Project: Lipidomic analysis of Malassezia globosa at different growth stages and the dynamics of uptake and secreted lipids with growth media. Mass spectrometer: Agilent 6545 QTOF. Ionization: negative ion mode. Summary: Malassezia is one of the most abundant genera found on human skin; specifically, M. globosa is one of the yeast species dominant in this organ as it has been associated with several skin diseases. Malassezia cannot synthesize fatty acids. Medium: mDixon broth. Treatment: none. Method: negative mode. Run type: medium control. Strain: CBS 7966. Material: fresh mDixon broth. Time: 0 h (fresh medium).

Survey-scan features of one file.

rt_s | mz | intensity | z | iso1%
62 | 774.501 | 5.9e3 | 1 | 58
62 | 788.517 | 5.3e3 | 1 | 52
63 | 435.277 | 2.9e4 | 1 | 29
63 | 562.304 | 7.0e3 | 1 | 58
63 | 760.485 | 5.0e3 | 1 | 61
63 | 546.276 | 3.6e3 | - | -
63 | 448.310 | 4.8e5 | 1 | 48
63 | 897.624 | 2.3e5 | 1 | 58
63 | 905.609 | 8.4e3 | 1 | 53
63 | 919.604 | 6.8e3 | 1 | 66
63 | 564.315 | 4.2e3 | 1 | 48
63 | 588.322 | 3.9e3 | 1 | 37
63 | 492.315 | 9.8e3 | 1 | 30
63 | 562.319 | 3.7e3 | - | -
66 | 253.145 | 3.7e3 | 1 | 20
66 | 187.134 | 8.3e3 | 1 | 10
67 | 311.224 | 3.5e3 | 1 | 25
69 | 451.308 | 3.6e3 | - | -
70 | 433.261 | 4.4e4 | 1 | 33
70 | 462.324 | 1.2e4 | 1 | 33
70 | 385.240 | 6.3e3 | 1 | 37
71 | 112.986 | 1.0e4 | - | -
71 | 435.277 | 8.6e4 | 1 | 25
71 | 481.282 | 3.7e4 | 1 | 27
71 | 871.558 | 4.2e3 | 1 | 41
73 | 437.292 | 3.3e4 | 1 | 27
73 | 479.267 | 3.6e3 | 1 | 45
73 | 391.287 | 2.0e4 | 1 | 30
73 | 476.303 | 1.3e4 | 1 | 33
73 | 309.208 | 3.4e3 | - | -
74 | 799.574 | 1.1e4 | 1 | 58
74 | 325.185 | 8.5e3 | - | -
74 | 838.555 | 7.2e3 | - | -
74 | 545.289 | 3.3e3 | 1 | 37
74 | 842.569 | 9.6e3 | - | -
74 | 492.297 | 3.9e3 | 1 | 32
75 | 407.288 | 5.0e5 | - | -
75 | 815.578 | 5.0e5 | - | -
75 | 843.565 | 1.4e4 | 1 | 49
75 | 816.577 | 5.0e5 | 1 | 63
75 | 408.286 | 4.3e5 | 1 | 21
75 | 443.259 | 1.0e5 | 1 | 27
75 | 815.685 | 8.3e4 | - | -
75 | 815.718 | 6.5e4 | - | -
75 | 470.277 | 5.2e4 | 1 | 29
75 | 859.576 | 9.9e3 | 1 | 58
75 | 1232.847 | 4.6e3 | 1 | 43
75 | 505.252 | 3.6e3 | 1 | 35
75 | 505.179 | 3.3e3 | 1 | 36
75 | 453.289 | 4.5e5 | 1 | 39
75 | 407.363 | 7.7e4 | - | -
75 | 407.390 | 6.7e4 | - | -
75 | 841.566 | 1.7e4 | - | -
75 | 339.201 | 5.3e3 | - | -
75 | 701.466 | 5.2e3 | 1 | 46
76 | 462.324 | 1.0e4 | 1 | 29
76 | 293.178 | 6.4e3 | 1 | 31
76 | 733.474 | 5.3e3 | 1 | 48
76 | 521.276 | 4.7e3 | - | -
76 | 747.490 | 3.5e3 | - | -
76 | 837.551 | 1.2e4 | - | -
76 | 1231.844 | 6.0e3 | - | -
76 | 840.569 | 4.2e3 | - | -
76 | 719.459 | 4.2e3 | - | -
77 | 451.289 | 8.1e3 | - | -
77 | 311.170 | 6.5e3 | 1 | 29
77 | 884.591 | 3.3e4 | 1 | 55
77 | 313.239 | 8.0e3 | 1 | 19
77 | 133.009 | 3.4e3 | - | -
77 | 476.303 | 5.9e4 | 1 | 28
77 | 539.299 | 4.8e3 | 1 | 30
79 | 311.223 | 1.0e4 | 1 | 26
79 | 136.862 | 4.8e3 | - | -
80 | 293.213 | 3.3e3 | 1 | 29
81 | 490.319 | 9.6e3 | 1 | 38
81 | 287.223 | 3.5e3 | - | -
82 | 389.271 | 1.0e4 | 1 | 28
82 | 432.314 | 1.7e5 | 1 | 26
82 | 435.277 | 1.8e4 | 1 | 33
82 | 865.633 | 1.3e4 | 1 | 59
82 | 495.309 | 8.6e3 | 1 | 28
82 | 546.307 | 4.8e3 | 1 | 34
82 | 476.320 | 4.5e3 | 1 | 38
84 | 437.292 | 1.9e4 | 1 | 26
84 | 391.287 | 9.7e4 | 1 | 26
85 | 492.334 | 4.1e3 | 1 | 42
85 | 463.272 | 4.0e3 | 1 | 23
87 | 389.271 | 8.0e3 | 1 | 25
88 | 123.902 | 3.6e3 | - | -
88 | 215.166 | 5.6e3 | 1 | 24
92 | 333.208 | 9.1e3 | 1 | 28
92 | 265.149 | 5.9e4 | 1 | 13
92 | 492.334 | 2.7e4 | 1 | 34
92 | 311.170 | 7.7e3 | 1 | 21
92 | 928.617 | 6.4e3 | 1 | 61
93 | 435.278 | 4.0e5 | 1 | 31
93 | 871.559 | 1.4e5 | 1 | 53
93 | 481.282 | 6.0e4 | 1 | 31
93 | 277.145 | 3.6e4 | 1 | 17
93 | 313.239 | 2.7e4 | 1 | 22
93 | 701.432 | 1.4e4 | 1 | 43
93 | 713.429 | 1.1e4 | 1 | 48
93 | 893.540 | 7.8e3 | 1 | 60
93 | 325.185 | 7.7e3 | 1 | 19
93 | 479.283 | 6.2e3 | 1 | 33
93 | 761.470 | 4.4e3 | 1 | 40
93 | 897.555 | 4.0e3 | 1 | 65
93 | 747.452 | 3.7e3 | 1 | 55
93 | 775.486 | 3.4e3 | 1 | 53
93 | 471.253 | 1.7e4 | 1 | 32
93 | 498.272 | 1.3e4 | 1 | 31
93 | 549.270 | 5.8e3 | - | -
93 | 339.201 | 5.4e3 | 1 | 27
94 | 311.224 | 1.2e4 | 1 | 27
95 | 377.271 | 4.4e3 | 1 | 24
97 | 215.166 | 5.1e3 | 1 | 15
97 | 449.292 | 7.2e3 | 1 | 33
99 | 132.868 | 1.1e4 | - | -
105 | 389.271 | 4.7e4 | 1 | 26
106 | 435.277 | 6.4e3 | - | -
107 | 451.308 | 2.6e4 | 1 | 30
108 | 497.314 | 4.6e3 | 1 | 39
111 | 369.266 | 5.0e3 | 1 | 22
112 | 481.299 | 4.1e3 | - | -
112 | 437.293 | 3.4e5 | 1 | 31
112 | 391.287 | 1.8e5 | 1 | 25
112 | 783.580 | 1.3e5 | 1 | 48
112 | 311.170 | 1.8e4 | 1 | 22
112 | 339.201 | 1.5e4 | 1 | 25
112 | 809.578 | 8.4e3 | 1 | 43
112 | 435.294 | 7.1e3 | 1 | 32
112 | 427.263 | 7.1e3 | 1 | 23
112 | 805.561 | 6.3e3 | 1 | 57
112 | 293.180 | 4.9e3 | 1 | 20
112 | 827.588 | 4.0e3 | 1 | 66
112 | 297.154 | 4.0e3 | 1 | 22
112 | 1183.859 | 3.6e3 | 1 | 59
112 | 325.185 | 2.2e4 | 1 | 20
112 | 265.148 | 6.3e3 | - | -
113 | 229.182 | 4.0e3 | 1 | 15
113 | 293.213 | 5.2e3 | 1 | 29
114 | 465.287 | 8.7e3 | 1 | 36
114 | 419.282 | 7.3e3 | 1 | 37
114 | 315.255 | 6.6e3 | - | -
115 | 447.313 | 7.3e3 | 1 | 35
119 | 269.213 | 5.8e3 | 1 | 22
119 | 311.224 | 6.9e3 | 1 | 22
120 | 309.175 | 4.3e3 | 1 | 28
120 | 717.479 | 6.6e3 | - | -
120 | 703.463 | 6.5e3 | 1 | 55
120 | 297.154 | 5.6e3 | 1 | 21
120 | 839.605 | 3.8e3 | 1 | 66
120 | 312.173 | 5.8e3 | - | -
120 | 434.297 | 4.7e3 | - | -
121 | 805.561 | 1.5e4 | 1 | 55
121 | 551.287 | 7.8e3 | - | -
121 | 391.370 | 1.2e5 | - | -
121 | 809.577 | 5.0e4 | 1 | 54
121 | 579.299 | 8.2e3 | 1 | 42
121 | 828.590 | 6.1e3 | - | -
121 | 427.264 | 9.0e4 | 1 | 28
121 | 1183.860 | 1.9e4 | 1 | 76
121 | 578.301 | 6.0e3 | - | -
121 | 471.270 | 3.4e3 | - | -
121 | 480.302 | 3.3e3 | - | -
122 | 783.591 | 5.0e5 | - | -
122 | 392.292 | 4.8e5 | 1 | 27
122 | 437.293 | 4.0e5 | 1 | 32
122 | 783.696 | 1.2e5 | - | -
122 | 391.393 | 9.7e4 | - | -
122 | 783.726 | 9.0e4 | 1 | 52
122 | 489.185 | 4.6e3 | 1 | 30
122 | 533.293 | 3.3e3 | 1 | 42
122 | 784.590 | 5.0e5 | 1 | 79
122 | 454.282 | 1.7e4 | 1 | 35
122 | 827.587 | 1.3e4 | - | -
122 | 506.297 | 3.3e3 | - | -
122 | 391.294 | 5.0e5 | - | -
122 | 1182.862 | 4.3e3 | - | -
122 | 505.295 | 4.3e3 | - | -
123 | 813.589 | 1.2e4 | 1 | 50
123 | 463.288 | 6.6e3 | - | -
123 | 812.579 | 3.8e3 | - | -
123 | 821.535 | 3.7e3 | - | -
123 | 476.302 | 3.6e3 | - | -
123 | 550.290 | 5.1e3 | - | -
123 | 479.301 | 3.7e3 | - | -
123 | 435.294 | 2.0e4 | 1 | 29
123 | 808.580 | 1.1e4 | - | -
123 | 467.302 | 8.6e3 | 1 | 35
123 | 293.180 | 5.6e3 | - | -
123 | 507.295 | 4.1e3 | 1 | 47
123 | 518.351 | 3.4e3 | 1 | 47
124 | 325.185 | 3.2e4 | - | -
124 | 311.170 | 3.2e4 | - | -
124 | 481.299 | 6.5e3 | - | -
124 | 369.266 | 6.0e3 | 1 | 33
124 | 731.495 | 4.5e3 | - | -
124 | 339.201 | 2.4e4 | 1 | 21
124 | 852.601 | 1.0e4 | 1 | 64
124 | 265.149 | 7.1e3 | - | -
124 | 718.482 | 3.9e3 | - | -
125 | 326.189 | 6.6e3 | - | -
125 | 313.239 | 3.3e3 | - | -
125 | 460.308 | 6.7e3 | 1 | 30
125 | 343.286 | 6.1e3 | 1 | 26
125 | 421.228 | 3.4e3 | - | -
127 | 430.298 | 6.7e3 | - | -
127 | 315.255 | 3.8e4 | 1 | 21
127 | 112.986 | 1.2e4 | - | -
128 | 134.865 | 1.1e4 | - | -
132 | 284.224 | 3.5e3 | 1 | 18
132 | 123.902 | 3.6e3 | - | -
133 | 334.240 | 1.5e4 | 1 | 27
135 | 358.240 | 3.7e3 | - | -
135 | 449.328 | 3.9e3 | 1 | 28
146 | 419.281 | 3.3e3 | 1 | 40
147 | 295.229 | 1.6e4 | 1 | 23
150 | 248.972 | 3.8e3 | - | -
153 | 310.240 | 8.1e3 | 1 | 29
158 | 982.990 | 3.3e3 | - | -
161 | 243.197 | 4.8e3 | - | -
161 | 293.213 | 1.0e4 | 1 | 24
163 | 295.229 | 1.2e4 | 1 | 19
168 | 465.287 | 2.1e4 | 1 | 28
171 | 293.213 | 4.5e3 | - | -
172 | 419.282 | 1.6e5 | 1 | 30
172 | 298.242 | 6.7e3 | 1 | 20
173 | 839.570 | 9.3e3 | 1 | 65
173 | 325.185 | 3.3e3 | 1 | 24
173 | 297.244 | 1.3e4 | - | -
173 | 455.259 | 4.7e3 | 1 | 24
176 | 1033.988 | 1.1e5 | - | -
179 | 1034.991 | 1.9e4 | - | -
180 | 293.213 | 1.1e4 | 1 | 20
182 | 336.256 | 4.4e4 | 1 | 22
182 | 360.256 | 6.5e3 | 1 | 31
190 | 250.145 | 4.4e3 | 1 | 29
198 | 297.245 | 2.0e4 | 1 | 21
198 | 324.256 | 5.5e3 | - | -
199 | 386.272 | 4.6e3 | 1 | 35
206 | 421.297 | 8.8e3 | 1 | 26
206 | 375.292 | 5.7e3 | 1 | 24
209 | 295.229 | 1.1e4 | 1 | 23
209 | 297.245 | 5.7e3 | 1 | 22
213 | 336.256 | 3.6e3 | 1 | 29
215 | 435.313 | 1.1e4 | 1 | 33
220 | 362.271 | 3.4e3 | 1 | 22
225 | 312.256 | 1.4e5 | 1 | 20
225 | 112.986 | 9.2e3 | - | -
225 | 625.519 | 4.0e3 | 1 | 50
227 | 295.229 | 7.9e3 | - | -
242 | 299.260 | 1.2e4 | - | -
246 | 271.229 | 1.6e4 | 1 | 22
252 | 1033.988 | 9.1e4 | - | -
255 | 338.272 | 1.1e5 | 1 | 22
256 | 297.244 | 3.8e3 | - | -
256 | 269.213 | 3.9e3 | 1 | 18
262 | 1033.988 | 8.1e4 | - | -
266 | 326.271 | 5.0e3 | - | -
268 | 338.272 | 5.5e3 | - | -
268 | 271.229 | 9.1e3 | - | -
271 | 170.833 | 3.5e3 | - | -
280 | 297.245 | 7.9e3 | - | -
281 | 172.830 | 3.6e3 | - | -
287 | 326.271 | 4.6e3 | - | -
288 | 313.240 | 1.7e4 | 1 | 18
299 | 352.287 | 4.1e3 | 1 | 21
305 | 297.245 | 7.9e3 | 1 | 22
316 | 797.559 | 7.7e3 | - | -
317 | 798.562 | 4.5e3 | 1 | 30
318 | 301.218 | 1.6e4 | 1 | 25
329 | 1034.991 | 1.7e4 | - | -
329 | 968.005 | 4.5e3 | - | -
331 | 277.218 | 2.2e4 | 1 | 20
344 | 130.017 | 3.4e3 | - | -
346 | 966.001 | 1.0e5 | - | -
346 | 255.234 | 3.8e4 | 1 | 22
347 | 357.266 | 2.9e4 | 1 | 23
347 | 227.202 | 1.3e4 | 1 | 18
353 | 837.524 | 3.3e3 | - | -
355 | 340.287 | 5.9e4 | 1 | 19
357 | 401.292 | 5.2e4 | 1 | 26
360 | 131.014 | 4.3e3 | - | -
361 | 205.014 | 3.8e3 | - | -
362 | 445.319 | 4.7e4 | 1 | 27
364 | 489.345 | 4.4e4 | 1 | 27
366 | 533.372 | 3.3e4 | 1 | 35
366 | 709.477 | 6.3e3 | 1 | 46
366 | 753.503 | 3.3e3 | 1 | 51
366 | 577.398 | 2.4e4 | 1 | 36
367 | 621.424 | 1.7e4 | 1 | 36
367 | 665.451 | 1.0e4 | 1 | 40
369 | 203.017 | 3.4e3 | - | -
370 | 159.009 | 8.1e3 | - | -
372 | 327.234 | 3.9e4 | 1 | 28
373 | 303.234 | 1.0e4 | 1 | 24
373 | 325.186 | 6.0e3 | 1 | 26
373 | 339.201 | 4.5e3 | - | -
374 | 253.218 | 9.5e4 | 1 | 17
374 | 311.170 | 4.7e3 | 1 | 21
375 | 299.260 | 8.7e3 | 1 | 20
378 | 1033.988 | 9.2e4 | 1 | 20
378 | 203.016 | 3.8e3 | - | -
381 | 130.017 | 4.1e3 | - | -
386 | 325.185 | 5.4e3 | 1 | 22
387 | 339.201 | 4.8e3 | - | -
387 | 311.170 | 3.8e3 | 1 | 25
388 | 253.218 | 5.2e3 | 1 | 24
389 | 303.234 | 9.1e4 | 1 | 20
393 | 299.260 | 5.5e3 | 1 | 19
393 | 205.014 | 4.9e3 | - | -
394 | 131.014 | 5.5e3 | - | -
394 | 130.017 | 4.2e3 | - | -
394 | 822.591 | 3.6e3 | 1 | 53
396 | 355.287 | 3.7e3 | 1 | 20
396 | 202.019 | 3.4e3 | - | -
398 | 368.319 | 6.3e3 | 1 | 32
399 | 293.179 | 8.3e3 | - | -
399 | 559.476 | 5.7e3 | 1 | 35
399 | 265.149 | 5.2e3 | - | -
399 | 337.207 | 4.3e3 | - | -
399 | 483.258 | 3.7e3 | 1 | 30
400 | 279.235 | 4.0e5 | 1 | 26
400 | 325.185 | 3.6e4 | 1 | 19
400 | 339.201 | 2.9e4 | 1 | 24
400 | 311.170 | 2.1e4 | 1 | 20
400 | 439.251 | 1.5e4 | 1 | 26
400 | 423.296 | 7.3e3 | 1 | 28
400 | 409.280 | 7.2e3 | 1 | 30
400 | 411.239 | 6.2e3 | 1 | 36
400 | 395.264 | 4.6e3 | 1 | 35
400 | 482.261 | 3.9e3 | - | -
400 | 673.487 | 3.6e3 | 1 | 43
400 | 438.254 | 9.5e3 | - | -
400 | 421.228 | 3.9e3 | 1 | 34
400 | 303.234 | 7.9e3 | 1 | 21
400 | 297.154 | 3.4e3 | - | -
401 | 241.218 | 5.0e3 | 1 | 20
402 | 329.250 | 3.8e4 | 1 | 26
413 | 781.564 | 9.3e3 | 1 | 59
416 | 267.234 | 1.4e4 | 1 | 22
419 | 461.118 | 6.0e3 | 1 | 37
420 | 781.564 | 1.3e4 | 1 | 55
421 | 279.234 | 6.5e3 | 1 | 24
423 | 305.250 | 1.4e4 | 1 | 23
425 | 205.014 | 5.6e3 | - | -
425 | 131.014 | 6.3e3 | - | -
426 | 202.019 | 3.9e3 | - | -
429 | 283.265 | 4.1e3 | 1 | 28
430 | 158.012 | 9.2e3 | - | -
430 | 130.000 | 3.4e3 | - | -
432 | 255.234 | 3.9e3 | - | -
433 | 429.324 | 4.0e3 | 1 | 33
433 | 159.009 | 1.1e4 | - | -
433 | 487.310 | 4.1e3 | 1 | 36
434 | 130.017 | 4.9e3 | - | -
434 | 204.018 | 4.2e3 | - | -
435 | 517.376 | 3.4e3 | 1 | 28
436 | 203.016 | 5.0e3 | - | -
436 | 130.996 | 5.0e3 | - | -
438 | 382.334 | 5.6e3 | 1 | 27
439 | 305.250 | 2.4e4 | 1 | 22
439 | 437.311 | 7.8e3 | - | -
439 | 511.476 | 5.8e3 | 1 | 40
439 | 159.008 | 7.9e3 | - | -
439 | 457.263 | 3.7e3 | - | -
439 | 341.233 | 3.7e3 | - | -
439 | 323.221 | 3.6e3 | - | -
440 | 325.185 | 3.7e4 | 1 | 19
440 | 415.251 | 2.9e4 | 1 | 23
440 | 625.487 | 1.3e4 | 1 | 38
440 | 386.242 | 9.5e3 | - | -
440 | 624.490 | 8.0e3 | - | -
440 | 423.295 | 7.5e3 | 1 | 30
440 | 669.495 | 6.3e3 | 1 | 35
440 | 337.206 | 6.1e3 | 1 | 19
440 | 458.261 | 5.8e3 | - | -
440 | 413.257 | 5.5e3 | - | -
440 | 409.280 | 5.3e3 | - | -
440 | 641.482 | 5.1e3 | 1 | 30
440 | 459.259 | 4.8e3 | 1 | 38
440 | 130.996 | 4.7e3 | - | -
440 | 297.154 | 4.5e3 | 1 | 24
440 | 401.235 | 3.9e3 | - | -
440 | 443.247 | 3.6e3 | 1 | 39
440 | 255.234 | 3.1e5 | 1 | 18
440 | 311.170 | 2.7e4 | 1 | 20
440 | 339.201 | 2.6e4 | 1 | 22
440 | 414.254 | 1.9e4 | - | -
440 | 387.239 | 1.7e4 | - | -
440 | 597.475 | 1.4e4 | 1 | 37
440 | 293.179 | 1.1e4 | 1 | 19
440 | 583.478 | 6.8e3 | 1 | 41
440 | 265.149 | 6.4e3 | 1 | 20
440 | 596.478 | 6.3e3 | - | -
440 | 373.242 | 6.1e3 | 1 | 28
440 | 793.713 | 4.6e3 | 1 | 56
440 | 131.013 | 4.5e3 | - | -
440 | 130.017 | 4.4e3 | - | -
